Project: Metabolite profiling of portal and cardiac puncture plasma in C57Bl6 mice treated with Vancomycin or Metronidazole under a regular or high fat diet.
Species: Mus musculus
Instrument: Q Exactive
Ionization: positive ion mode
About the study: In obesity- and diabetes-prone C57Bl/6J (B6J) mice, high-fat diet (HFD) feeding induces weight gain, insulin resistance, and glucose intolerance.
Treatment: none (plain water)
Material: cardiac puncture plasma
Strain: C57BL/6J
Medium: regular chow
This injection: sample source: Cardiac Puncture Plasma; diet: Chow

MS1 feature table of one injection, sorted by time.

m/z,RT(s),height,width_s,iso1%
548.267,506,2.3e5,3,-
128.070,506,1.9e5,3,-
163.122,506,5.4e5,5,-
202.074,506,4.2e5,3,-
192.014,506,2.0e5,2,-
612.796,506,2.0e5,3,-
90.054,506,2.7e6,2,2
155.061,506,9.7e5,4,-
264.141,506,4.8e5,3,-
172.030,506,4.4e5,7,-
111.020,506,3.8e5,7,-
286.123,506,3.5e5,3,-
142.990,506,2.9e5,13,-
104.070,506,2.2e5,2,-
126.054,506,2.1e5,13,-
72.055,506,2.0e5,1,-
176.040,506,5.7e5,4,-
234.000,506,5.3e5,4,-
188.977,506,3.4e5,12,-
139.122,506,3.2e5,23,-
297.142,506,2.4e5,5,-
87.078,506,2.1e5,2,-
547.264,507,1.1e6,4,-
432.169,507,3.3e5,3,-
678.330,507,7.4e5,4,28
301.100,507,4.4e5,3,-
438.177,507,3.2e5,4,-
235.996,507,2.2e5,3,-
525.282,507,4.8e5,3,17
205.081,507,3.2e5,5,-
152.021,507,3.1e5,8,-
118.064,507,2.5e5,17,-
275.027,507,2.3e5,4,-
307.108,508,3.7e5,4,-
141.983,508,3.1e5,12,-
186.980,508,1.9e6,14,-
143.958,508,7.1e5,13,-
145.954,508,5.1e5,12,-
348.151,508,3.7e5,3,-
496.337,508,3.2e5,9,37
172.058,508,3.7e5,4,-
155.055,508,2.5e5,5,-
180.571,508,7.6e5,4,-
140.995,509,8.8e5,13,-
114.066,509,7.4e5,6,-
139.987,509,6.9e5,14,-
131.533,509,3.2e5,8,-
347.148,509,1.3e6,5,-
226.011,509,7.1e5,15,-
491.204,509,4.9e5,4,25
190.118,509,4.8e5,4,-
161.969,509,3.3e5,14,-
513.186,509,2.3e5,3,-
206.044,509,2.5e5,15,-
228.006,510,2.7e5,11,-
189.122,510,1.3e6,4,8
257.201,510,7.6e5,4,24
583.400,510,1.8e5,3,34
198.084,511,1.9e6,4,7
562.841,511,6.9e5,8,-
214.058,511,3.4e5,3,-
111.020,511,2.9e5,7,-
173.078,511,2.7e5,14,-
292.705,511,2.0e5,4,-
562.339,512,1.2e6,8,21
292.203,512,6.4e5,5,7
241.057,512,3.2e5,4,13
257.031,512,2.6e5,4,-
146.080,512,6.3e5,4,6
197.089,512,3.5e5,3,-
387.305,513,2.1e5,3,21
245.074,513,2.9e5,13,-
153.570,513,2.1e5,1,-
181.987,514,3.2e5,13,-
153.570,515,1.2e6,2,-
144.556,515,1.9e5,1,-
343.085,515,1.4e6,3,17
327.111,515,1.1e6,3,15
163.132,515,6.9e5,24,-
288.103,515,3.3e5,4,20
154.067,515,2.9e5,3,4
144.556,516,2.0e5,2,-
194.095,516,1.9e5,3,25
148.096,516,3.5e5,4,9
540.327,516,2.4e5,9,28
198.087,516,5.6e5,3,-
110.008,517,2.5e5,1,-
160.096,517,4.6e5,3,8
167.012,517,4.0e5,20,6
277.071,518,4.5e5,3,9
293.045,518,2.9e5,4,10
216.062,518,1.0e6,3,6
221.169,518,1.5e6,4,24
255.089,518,1.2e6,4,10
262.127,518,3.9e5,3,10
94.045,519,7.8e5,1,-
245.159,519,3.7e5,4,-
584.854,519,7.9e5,9,36
130.016,519,9.6e5,2,-
284.206,519,3.2e5,5,35
253.183,519,2.8e5,5,34
584.353,520,1.4e6,9,20
94.045,520,2.0e6,2,-
104.106,520,1.2e6,1,-
256.211,520,7.2e5,3,14
194.059,520,5.0e5,6,10
111.009,521,1.4e6,6,7
223.987,521,1.2e6,3,19
104.106,521,1.1e6,12,-
82.537,521,8.6e5,4,-
261.143,521,3.9e5,4,-
193.062,521,3.5e5,4,-
155.029,521,2.2e5,5,-
123.040,521,5.2e5,5,12
100.024,521,1.9e5,4,-
241.998,522,2.7e6,5,26
114.558,522,5.9e5,4,-
82.013,522,5.3e5,6,-
152.032,522,3.3e5,6,-
355.977,522,2.9e5,3,32
276.117,522,5.6e5,4,-
94.545,522,3.6e5,4,-
94.546,522,2.8e5,3,-
204.110,522,2.3e6,3,-
152.038,522,2.2e6,6,-
129.019,522,1.2e6,6,-
146.029,522,6.7e5,7,-
95.043,522,5.1e5,5,-
268.012,522,2.2e5,3,-
244.212,522,1.8e6,4,13
171.043,522,7.0e5,6,-
170.045,522,6.0e5,6,15
291.974,522,4.9e5,5,-
154.035,522,4.3e5,5,-
268.959,522,4.0e5,4,-
177.995,522,3.1e5,4,-
91.542,523,1.9e5,3,-
562.339,523,4.0e5,3,49
130.086,523,6.6e5,4,-
167.031,523,1.9e5,3,-
145.049,523,8.7e5,5,-
205.120,524,2.0e6,4,-
129.065,524,4.2e5,2,-
144.101,524,2.0e5,3,-
407.236,524,3.9e5,3,-
640.301,524,2.0e5,4,-
226.104,525,1.3e6,3,-
85.028,525,1.1e6,4,-
272.206,525,3.1e5,2,-
242.077,525,2.3e5,2,-
232.119,525,2.0e5,3,-
100.111,525,2.3e5,17,-
118.064,525,2.7e5,9,-
240.179,525,2.4e5,24,-
129.065,526,5.9e5,2,-
239.147,526,2.7e5,8,-
248.148,526,1.6e6,3,15
606.366,526,1.5e6,9,64
112.006,527,3.9e5,2,-
166.052,527,2.4e6,6,-
262.163,527,1.9e6,3,12
125.986,527,1.7e6,2,-
151.096,527,4.5e5,33,-
145.169,527,2.5e5,10,-
84.959,528,6.5e5,2,-
102.127,529,3.0e6,3,-
111.039,529,2.5e5,3,-
173.078,530,3.4e5,7,-
132.138,530,3.3e5,4,13
102.033,530,6.0e5,1,-
257.975,530,1.9e5,5,-
102.033,531,4.4e5,1,-
280.991,531,1.9e5,7,-
84.959,531,1.9e6,3,-
162.075,531,2.3e5,9,-
221.168,532,3.0e5,3,-
102.033,532,9.2e5,4,-
584.854,532,2.7e5,4,58
173.200,532,2.8e5,21,-
629.380,533,5.2e5,2,-
122.546,533,7.4e5,7,-
214.916,533,3.9e5,2,-
296.968,533,3.4e5,3,-
141.065,533,3.0e5,2,-
232.927,533,2.7e5,8,-
187.125,533,2.1e5,6,-
84.959,533,2.5e6,5,-
255.942,533,5.6e5,7,-
584.352,533,5.5e5,5,-
129.978,533,3.2e5,11,-
90.525,533,2.8e5,5,-
248.148,534,2.4e6,6,13
628.377,534,1.5e6,8,66
185.022,534,1.4e6,12,-
193.973,534,5.0e5,14,-
324.219,534,3.8e5,3,-
83.060,534,2.2e5,2,-
200.067,534,1.1e6,4,-
111.039,534,1.0e6,8,-
171.005,534,2.8e5,5,-
103.038,534,2.4e5,2,-
506.302,534,2.7e5,2,-
323.215,534,2.3e6,3,-
345.197,534,8.3e5,3,29
152.946,534,8.2e5,12,-
160.074,534,2.6e5,3,-
99.531,535,4.5e5,4,-
125.020,535,2.6e5,4,-
640.305,535,2.4e5,2,-
273.953,535,4.5e5,6,-
192.061,535,2.3e5,3,-
176.127,536,1.2e6,5,-
629.881,536,2.3e5,2,-
160.076,536,2.1e5,3,-
128.070,536,2.0e5,2,-
187.125,537,1.9e5,7,-
171.185,537,5.6e5,227,-
141.065,537,1.0e6,4,-
195.122,537,7.3e5,459,-
102.033,537,7.0e5,5,-
245.074,537,2.6e5,7,-
243.181,537,7.6e5,3,42
176.164,538,1.2e6,4,-
141.065,538,7.2e5,2,-
208.038,539,1.0e6,7,-
309.136,539,1.9e5,3,-
143.154,539,3.4e5,104,-
341.289,539,6.0e5,4,-
173.078,539,3.8e5,7,11
176.010,540,4.7e5,3,10
606.365,540,4.2e5,9,-
84.959,540,1.7e6,2,-
160.036,540,6.3e5,3,-
139.097,540,1.9e5,2,-
119.089,541,1.7e6,1,-
142.026,541,1.9e5,7,-
118.081,541,2.8e5,1,-
143.996,541,1.8e6,9,-
650.391,541,1.2e6,10,69
84.959,543,1.2e6,7,-
651.394,543,3.5e5,5,-
156.041,544,2.2e6,8,-
119.091,544,1.2e6,5,-
141.071,544,4.4e5,6,-
202.038,544,2.7e5,3,-
374.223,545,3.6e5,2,-
119.083,545,2.5e6,5,-
273.119,545,1.2e6,4,-
491.302,545,5.6e5,2,-
158.039,545,1.9e5,7,-
258.143,546,2.5e5,4,-
294.211,546,6.5e5,4,-
119.092,547,7.5e5,1,-
628.378,548,4.6e5,8,81
81.017,548,2.1e5,2,-
276.201,548,2.2e6,4,13
145.169,548,2.2e5,161,-
102.127,548,3.0e6,1,-
135.101,548,3.3e5,71,-
673.405,548,2.9e5,6,-
100.075,548,2.2e5,12,-
102.127,549,2.8e6,1,-
672.404,549,1.0e6,8,70
159.123,550,1.5e6,4,-
141.113,550,2.7e5,4,-
278.217,550,4.7e5,4,13
102.127,550,2.9e6,6,-
208.038,551,4.5e5,12,-
243.181,551,2.5e5,3,31
119.089,553,7.4e5,1,-
229.117,553,5.3e5,6,-
119.089,554,6.5e5,5,-
174.134,554,5.8e5,4,7
160.036,555,2.2e5,3,10
298.081,555,2.6e5,4,10
217.153,555,2.0e5,4,16
276.099,555,1.2e6,5,13
132.101,555,4.2e5,3,-
84.959,556,5.8e5,1,-
102.127,556,2.8e6,3,-
140.607,556,7.9e5,4,-
241.030,556,6.7e5,6,9
279.202,556,4.9e5,4,16
450.210,557,7.1e5,3,18
84.959,557,5.7e5,2,-
95.060,557,3.2e5,4,-
694.416,557,7.5e5,9,72
197.100,558,1.4e6,4,-
176.115,558,1.2e6,5,5
695.419,558,2.5e5,6,16
158.092,558,2.2e5,4,-
349.228,558,2.3e6,3,14
371.210,558,3.6e5,3,15
468.956,558,3.3e5,6,59
306.211,558,2.2e5,4,-
145.104,558,1.5e6,4,6
130.097,558,4.2e5,5,-
132.101,559,1.3e6,5,-
102.127,559,2.6e6,1,-
287.140,559,5.9e5,4,13
175.111,560,4.2e5,2,-
189.134,560,2.6e5,5,14
102.127,560,2.8e6,1,-
175.112,560,2.9e5,2,-
158.117,561,2.7e6,4,8
332.227,561,2.8e5,4,11
367.123,562,2.6e5,4,-
157.073,562,2.1e5,6,7
672.404,562,3.7e5,11,28
110.071,563,6.6e5,6,-
163.132,564,7.2e5,52,-
148.042,564,7.1e5,4,6
81.017,564,2.1e5,88,-
178.058,564,1.6e6,6,-
115.086,564,7.1e5,2,-
716.429,564,4.6e5,9,-
167.012,565,2.4e6,3,-
483.632,565,3.4e5,8,74
115.086,565,8.8e5,1,7
89.107,565,6.2e5,1,-
716.931,565,3.7e5,8,-
115.086,566,1.0e6,2,6
155.078,566,3.9e5,3,-
212.102,566,2.9e5,5,-
143.996,567,6.0e5,20,-
84.959,567,3.9e5,15,-
89.107,567,1.7e6,3,-
102.127,569,2.9e6,4,-
179.004,569,1.5e6,4,6
72.080,569,1.1e6,5,-
84.080,570,6.3e5,1,-
115.086,570,7.9e5,5,-
110.071,570,3.1e5,6,-
203.149,571,4.9e5,3,10
221.148,571,4.8e5,3,12
266.158,571,2.2e5,3,-
694.917,571,2.2e5,11,-
128.070,571,2.0e5,50,-
185.068,571,5.1e5,5,-
738.442,571,3.0e5,7,38
84.080,572,2.4e6,3,5
131.089,572,2.3e6,4,4
191.076,572,6.6e5,5,-
132.076,572,5.9e5,7,-
129.102,572,2.1e6,4,7
231.064,572,5.2e5,5,-
694.415,572,3.5e5,8,29
177.122,572,2.3e5,4,-
101.107,572,2.1e5,5,-
293.216,572,2.1e5,4,-
148.109,573,1.2e6,4,-
170.091,573,6.5e5,6,-
498.307,573,5.3e5,8,-
498.976,573,2.0e5,8,-
204.133,573,7.3e5,4,6
309.163,573,3.0e5,6,-
738.944,573,2.4e5,8,28
147.107,573,1.0e6,4,-
115.086,573,3.9e5,2,-
102.127,574,2.8e6,2,-
205.154,574,2.6e6,3,9
84.080,574,1.5e6,1,-
143.081,574,1.8e6,4,-
226.115,574,4.0e5,4,-
498.642,574,3.3e5,7,-
245.074,574,2.4e5,179,-
217.153,574,1.9e5,3,-
203.138,576,6.8e5,4,10
246.154,576,5.9e5,3,11
102.127,576,2.7e6,1,-
225.120,576,2.0e5,3,-
109.075,577,3.7e5,1,-
716.429,578,2.2e5,9,65
102.127,578,2.8e6,2,-
109.075,579,8.4e5,4,7
127.099,579,2.1e5,4,10
191.138,580,1.5e6,5,10
512.983,580,4.4e5,10,80
167.012,580,1.7e6,4,-
102.127,580,2.8e6,8,-
84.959,581,3.1e5,5,-
144.101,581,1.5e6,4,10
188.127,581,9.3e5,14,-
483.632,581,2.0e5,10,-
122.071,582,1.8e6,5,8
144.047,582,4.0e5,5,-
260.170,583,3.6e5,4,11
138.102,583,1.9e5,4,11
84.959,586,2.8e5,1,-
178.085,586,2.7e5,5,12
126.102,586,6.5e5,2,-
167.012,587,1.5e6,2,-
527.992,587,3.0e5,8,-
174.159,587,5.7e5,5,9
84.959,588,2.8e5,16,-
189.170,588,2.2e5,4,9
167.012,588,1.5e6,1,-
527.658,588,3.5e5,7,-
435.110,589,1.4e6,3,19
413.128,589,2.1e6,4,20
